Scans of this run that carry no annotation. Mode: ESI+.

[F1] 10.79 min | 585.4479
585.449(999) / 529.392(70) / 491.353(43) / 282.283(60) / 237.108(39) / 223.096(63) / 123.040(57) / 82.944(54)

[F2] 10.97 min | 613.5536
613.552(999) / 611.533(83) / 610.578(31) / 610.356(38) / 283.260(64) / 237.109(42) / 235.128(32) / 123.042(30)

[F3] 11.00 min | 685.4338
685.434(999)

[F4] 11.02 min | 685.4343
685.434(999)

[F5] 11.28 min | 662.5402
662.539(999) / 517.418(123) / 496.444(123) / 495.439(244) / 461.359(149) / 440.383(150) / 439.375(341) / 411.349(138) / 405.297(154) / 383.311(140)

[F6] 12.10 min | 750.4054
713.386(35) / 712.382(200) / 711.379(492) / 710.383(486) / 709.380(999) / 185.077(35) / 184.073(269)

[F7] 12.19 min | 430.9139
391.141(67) / 350.119(69) / 295.055(66) / 293.058(105) / 268.060(192) / 184.073(999) / 175.003(73) / 140.985(65) / 124.998(112) / 86.097(92)

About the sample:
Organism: Homo sapiens
Acquired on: maXis
Preparation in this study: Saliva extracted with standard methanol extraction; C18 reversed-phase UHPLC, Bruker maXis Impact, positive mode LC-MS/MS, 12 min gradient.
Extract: methanol
Material: saliva
Time: time point 3
Project: SEED - Saliva Metabolomics
